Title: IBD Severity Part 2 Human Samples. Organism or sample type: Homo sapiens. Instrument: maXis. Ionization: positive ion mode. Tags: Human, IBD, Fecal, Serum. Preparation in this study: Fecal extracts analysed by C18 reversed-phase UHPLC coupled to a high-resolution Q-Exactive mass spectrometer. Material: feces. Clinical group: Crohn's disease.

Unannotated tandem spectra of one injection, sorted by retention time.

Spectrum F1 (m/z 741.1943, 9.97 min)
(299.061; 1000);(359.027; 476);(281.049; 423);(239.093; 363);(149.044; 335);(167.055; 326);(341.018; 268);(282.053; 267);(415.030; 221);(416.034; 221);(300.063; 218);(355.068; 213);(283.049; 204);(221.081; 191);(360.021; 151);(73.045; 138);(150.044; 137);(342.023; 130);(356.068; 129);(326.966; 107);(503.101; 107);(344.965; 106);(429.083; 101);(417.035; 99);(343.002; 98);(475.001; 95);(361.024; 92);(431.092; 85);(225.045; 81);(430.092; 80);(625.362; 79);(226.039; 76);(301.059; 63);(739.623; 59);(80.946; 58);(327.968; 57)

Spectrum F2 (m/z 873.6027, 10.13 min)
(873.602; 1000);(871.125; 40);(871.614; 38);(175.133; 31);(267.116; 27);(166.126; 25);(332.755; 20);(418.291; 20);(621.431; 18);(702.330; 18);(81.029; 16)

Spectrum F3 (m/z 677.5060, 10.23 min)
(677.510; 1000);(142.936; 168);(435.289; 120);(591.480; 96);(590.465; 72);(338.336; 70);(339.342; 48);(436.279; 44);(605.378; 43);(264.848; 39);(189.053; 36)

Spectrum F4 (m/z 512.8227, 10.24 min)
(264.269; 1000);(236.236; 573);(142.937; 435);(265.269; 199);(492.479; 129);(511.246; 118);(254.254; 103);(237.244; 101);(283.282; 98);(474.466; 91);(190.897; 91);(489.801; 90);(493.478; 88);(197.077; 87);(282.275; 81);(511.290; 75);(453.781; 68);(426.804; 64);(471.795; 62);(224.243; 60);(153.054; 60);(252.266; 60);(381.796; 59);(247.241; 58);(144.934; 55);(269.106; 55);(238.114; 53);(441.212; 53);(451.785; 49)

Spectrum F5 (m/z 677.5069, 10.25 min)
(677.507; 1000);(142.936; 159);(590.477; 84);(338.342; 77);(435.280; 75);(591.472; 46);(572.461; 45);(303.306; 38);(224.099; 37);(421.284; 36);(135.115; 35);(339.329; 34);(319.299; 33);(511.222; 31);(264.849; 30);(660.507; 30);(295.107; 29);(659.498; 29);(513.292; 28)

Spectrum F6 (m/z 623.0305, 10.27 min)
(623.034; 1000);(540.007; 818);(477.991; 361);(558.017; 312);(393.971; 189);(475.992; 151);(455.989; 132);(541.013; 115);(413.975; 113);(415.968; 85);(373.964; 68);(351.961; 61);(331.952; 49);(269.940; 38);(290.934; 35)

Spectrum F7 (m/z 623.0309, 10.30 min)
(623.033; 1000);(540.006; 892);(477.990; 292);(558.016; 282);(393.969; 174);(455.987; 145);(475.991; 139);(415.973; 104);(331.954; 69);(457.987; 69);(413.976; 63);(541.012; 59);(559.015; 51);(289.943; 51);(478.991; 43);(353.950; 42);(395.966; 41);(333.948; 37);(351.957; 37);(354.938; 37)

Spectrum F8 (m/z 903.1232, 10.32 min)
(903.126; 1000);(901.148; 59);(244.167; 46);(900.652; 34);(505.330; 32);(99.077; 31);(603.528; 29);(621.410; 27);(164.916; 27);(175.132; 26);(273.189; 24);(571.262; 24);(901.565; 24)

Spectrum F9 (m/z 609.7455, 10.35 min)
(609.746; 1000);(607.345; 101);(197.074; 57);(389.249; 57);(506.341; 53);(497.324; 47);(177.091; 46);(565.413; 44);(607.396; 44);(392.263; 44)

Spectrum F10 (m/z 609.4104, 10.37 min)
(609.409; 1000);(186.122; 55);(157.107; 54);(277.150; 49);(237.110; 48);(117.959; 46);(295.154; 46);(429.098; 45);(607.310; 45);(355.065; 40);(371.101; 40);(389.240; 40);(365.137; 39);(115.962; 39);(365.204; 39);(607.262; 39);(66.089; 36);(307.149; 36)

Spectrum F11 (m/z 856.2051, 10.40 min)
(856.213; 1000);(357.068; 367);(355.069; 250);(356.070; 239);(372.102; 232);(373.100; 205);(371.101; 161);(223.062; 125);(299.064; 124);(447.114; 99);(374.100; 99);(432.082; 99);(358.069; 90);(360.031; 82);(375.085; 77);(429.091; 76);(361.025; 73);(431.102; 59);(73.046; 54);(301.053; 50);(431.079; 50);(359.033; 49);(445.126; 48);(430.089; 47);(224.061; 45);(446.113; 43);(281.052; 39);(149.043; 38);(362.019; 38);(300.066; 36);(448.111; 36);(225.056; 36);(295.106; 31);(341.018; 28);(433.091; 28);(303.073; 27)

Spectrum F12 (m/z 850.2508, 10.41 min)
(355.069; 1000);(371.102; 494);(429.089; 313);(356.069; 278);(223.062; 217);(299.061; 212);(372.099; 199);(359.031; 191);(357.066; 172);(445.119; 153);(373.093; 136);(297.081; 125);(281.049; 112);(430.089; 98);(285.009; 80);(341.014; 75);(446.124; 74);(431.088; 71);(239.095; 67);(300.061; 63);(361.025; 50);(224.063; 47);(503.105; 46);(447.116; 42);(301.059; 42);(360.030; 42);(432.092; 41);(298.081; 41)

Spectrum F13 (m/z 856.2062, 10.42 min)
(856.208; 1000);(356.066; 325);(357.070; 302);(355.069; 293);(373.097; 237);(372.101; 215);(358.068; 186);(371.099; 156);(299.063; 149);(361.024; 124);(431.083; 120);(430.085; 107);(447.113; 103);(223.061; 101);(224.061; 85);(359.026; 82);(374.099; 73);(432.087; 71);(446.115; 60);(429.090; 57);(225.055; 54);(448.110; 52);(301.058; 49);(285.004; 48);(341.016; 48);(433.095; 45);(287.008; 41);(507.096; 41);(342.023; 40);(300.060; 39);(297.082; 38);(362.022; 35);(281.049; 32);(445.128; 30);(359.061; 29);(360.024; 29)

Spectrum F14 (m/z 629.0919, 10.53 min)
(629.095; 1000);(371.096; 80);(627.307; 73);(380.250; 53);(355.064; 53);(351.222; 49);(190.899; 38);(373.107; 38);(475.244; 37);(495.289; 36);(124.085; 36);(232.017; 33);(394.266; 33);(626.341; 32);(323.179; 31)

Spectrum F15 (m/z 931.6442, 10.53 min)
(931.643; 1000);(929.661; 54);(215.144; 51);(563.373; 51);(175.130; 38);(883.998; 36)

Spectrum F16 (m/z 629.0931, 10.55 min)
(629.094; 1000);(355.080; 39);(389.251; 37);(223.062; 34);(627.299; 33);(626.478; 32);(342.230; 31);(295.154; 30);(239.095; 27);(371.100; 27);(505.338; 27);(627.532; 27);(247.832; 26);(372.109; 24);(495.477; 24);(223.095; 24);(295.118; 24);(311.147; 23);(174.074; 23);(296.120; 21);(385.199; 21);(361.124; 21);(373.103; 20);(622.411; 20);(157.101; 20);(431.094; 20)

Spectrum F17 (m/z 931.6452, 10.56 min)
(931.646; 1000);(929.674; 109);(603.530; 42);(381.192; 35);(927.588; 32);(592.532; 31);(313.213; 30);(463.813; 30);(244.167; 29);(517.254; 28)

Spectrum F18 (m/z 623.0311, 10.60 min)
(540.004; 1000);(623.031; 968);(477.990; 375);(558.021; 286);(475.991; 252);(393.970; 238);(541.010; 163);(415.970; 159);(455.987; 117);(413.978; 116);(289.943; 106);(351.959; 105);(457.980; 80);(329.954; 73);(313.196; 72);(290.928; 66);(380.242; 64);(353.959; 59);(416.960; 56);(395.967; 54);(333.946; 54);(559.023; 52);(621.410; 49);(123.041; 48);(331.953; 47);(371.243; 45)

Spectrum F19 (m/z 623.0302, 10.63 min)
(623.033; 1000);(540.006; 728);(558.018; 245);(477.992; 222);(475.997; 188);(393.970; 139);(455.988; 129);(541.005; 85);(415.975; 85);(331.954; 58);(413.982; 45);(267.937; 43);(457.980; 43);(351.234; 42);(438.797; 41);(409.267; 40);(373.963; 40);(602.023; 40);(289.941; 38)

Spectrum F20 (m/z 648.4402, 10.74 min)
(648.440; 1000);(645.501; 67);(236.944; 49);(466.289; 47);(186.122; 45);(327.138; 39);(645.357; 37);(371.235; 30)

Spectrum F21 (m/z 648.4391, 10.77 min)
(648.440; 1000);(197.078; 40);(645.517; 33);(438.280; 31);(645.313; 26);(301.242; 24);(341.144; 23);(186.127; 22);(398.983; 22);(446.357; 22);(645.449; 22);(490.976; 21);(539.278; 21);(646.335; 21);(554.384; 20);(645.395; 20)

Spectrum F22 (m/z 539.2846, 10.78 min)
(264.267; 1000);(265.273; 197);(283.278; 179);(282.281; 172);(252.269; 165);(537.258; 119);(236.232; 109);(123.045; 67);(497.286; 62);(256.266; 58);(299.064; 58);(95.086; 55);(311.298; 53);(363.793; 53);(137.055; 52);(195.093; 51);(177.087; 51);(351.172; 48);(333.033; 47);(499.272; 47);(207.096; 45);(281.292; 44);(265.244; 42);(319.797; 42);(110.105; 41);(253.144; 41);(237.241; 40);(286.017; 40);(408.785; 40)

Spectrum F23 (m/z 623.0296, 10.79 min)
(623.034; 1000);(540.007; 667);(558.015; 346);(477.989; 321);(475.989; 257);(393.971; 218);(413.981; 130);(415.973; 101);(455.985; 88);(290.921; 78);(561.500; 72);(123.041; 56);(559.026; 55);(457.979; 54);(309.951; 54);(231.092; 52);(295.151; 52);(323.146; 52);(621.339; 50);(351.957; 48);(288.932; 48);(309.170; 48);(186.965; 47);(371.963; 47);(541.008; 47);(560.513; 47);(560.018; 46);(476.990; 45);(223.088; 44);(265.109; 37);(289.943; 37)

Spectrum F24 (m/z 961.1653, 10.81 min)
(961.168; 1000);(958.690; 49);(291.210; 40);(418.287; 39);(253.099; 36);(950.399; 36);(322.723; 36);(206.135; 33)

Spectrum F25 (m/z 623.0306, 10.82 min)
(623.036; 1000);(540.006; 768);(477.991; 204);(475.997; 180);(558.025; 126);(393.974; 124);(415.974; 114);(455.993; 85);(274.934; 57);(413.968; 54);(541.013; 53);(351.959; 52);(287.947; 41);(237.115; 41);(352.950; 39);(373.962; 37);(560.508; 37);(411.977; 35)

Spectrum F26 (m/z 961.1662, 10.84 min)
(961.172; 1000);(958.184; 50);(101.095; 30);(958.524; 30);(451.053; 22);(958.698; 21)

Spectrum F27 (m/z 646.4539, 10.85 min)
(244.166; 1000);(157.100; 903);(479.188; 842);(643.322; 772);(197.117; 746);(269.137; 702);(496.337; 684);(371.243; 675);(87.042; 658);(644.536; 640);(553.373; 614);(496.821; 605);(322.201; 597);(602.991; 570);(643.445; 535);(585.476; 526)

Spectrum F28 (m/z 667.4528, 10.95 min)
(667.453; 1000);(664.447; 73);(271.116; 63);(467.309; 62);(381.188; 53);(209.077; 52);(181.082; 51);(267.116; 50);(665.356; 46);(421.226; 44);(664.402; 44)

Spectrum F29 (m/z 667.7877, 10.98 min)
(667.789; 1000);(665.462; 36);(665.357; 32);(80.947; 32);(560.728; 30);(438.789; 29);(307.115; 27);(215.142; 26);(186.124; 26);(664.481; 25);(319.150; 24);(323.149; 22);(379.216; 22);(311.147; 21);(117.096; 20);(216.922; 20)

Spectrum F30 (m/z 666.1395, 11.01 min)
(313.205; 1000);(247.827; 750);(226.948; 688);(468.301; 656);(553.866; 625);(458.302; 555);(660.153; 531);(663.511; 516);(551.340; 492);(367.177; 469);(525.343; 469);(337.162; 453);(505.349; 445)

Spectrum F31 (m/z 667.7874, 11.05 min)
(667.789; 1000);(197.079; 21);(186.126; 19);(563.378; 18);(215.142; 15);(380.248; 15);(302.211; 13);(362.928; 11);(640.410; 11);(400.761; 11);(209.077; 10);(438.292; 10);(665.320; 10);(177.084; 9);(269.009; 9);(665.228; 9);(325.160; 9);(383.201; 9);(277.136; 8);(228.815; 8);(308.900; 8)

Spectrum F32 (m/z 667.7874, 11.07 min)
(667.788; 1000);(409.265; 15);(496.334; 14);(665.381; 14);(447.280; 13);(467.805; 12);(216.919; 11);(273.180; 11);(157.101; 10);(603.408; 10);(662.700; 9);(438.284; 9);(207.101; 9);(555.373; 8);(571.761; 8);(117.090; 7);(664.368; 7);(233.177; 7);(271.116; 7);(277.146; 7);(535.730; 7);(469.334; 7);(325.164; 7);(333.095; 7);(437.184; 7);(658.477; 7);(228.815; 6);(430.923; 6);(665.317; 6);(665.980; 6)

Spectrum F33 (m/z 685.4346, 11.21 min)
(685.437; 1000);(685.341; 11)

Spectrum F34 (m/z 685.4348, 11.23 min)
(685.437; 1000)

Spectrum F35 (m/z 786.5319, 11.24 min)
(124.085; 1000);(122.094; 503);(607.394; 396);(551.329; 395);(663.460; 377);(664.454; 180);(495.270; 137);(608.398; 129);(552.330; 97);(226.952; 71);(125.086; 59);(784.202; 56);(123.092; 53);(553.331; 52);(609.392; 47);(90.973; 44);(783.180; 41);(783.881; 41)

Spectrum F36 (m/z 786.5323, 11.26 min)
(124.086; 1000);(122.096; 585);(663.456; 397);(551.327; 355);(607.396; 309);(664.452; 216);(608.393; 162);(495.265; 148);(552.336; 82);(609.401; 63)

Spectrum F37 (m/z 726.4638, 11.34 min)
(685.438; 1000);(686.440; 489);(687.441; 129)

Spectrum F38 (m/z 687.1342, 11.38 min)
(687.136; 1000);(685.438; 974)

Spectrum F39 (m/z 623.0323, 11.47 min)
(623.033; 1000);(540.009; 696);(477.988; 386);(393.974; 168);(226.950; 164);(541.011; 161);(620.414; 157);(218.914; 143);(311.149; 143);(415.975; 142);(237.105; 137);(291.941; 110);(193.083; 104);(621.276; 104);(365.235; 94);(148.953; 93);(455.988; 93);(558.020; 91)

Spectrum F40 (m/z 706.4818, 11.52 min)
(706.485; 1000);(226.949; 117);(687.139; 113);(686.802; 100);(703.518; 84);(664.456; 74);(703.209; 69);(273.194; 65);(663.467; 64);(438.286; 56);(443.132; 54);(244.135; 52);(353.139; 50);(437.166; 50);(393.914; 47)
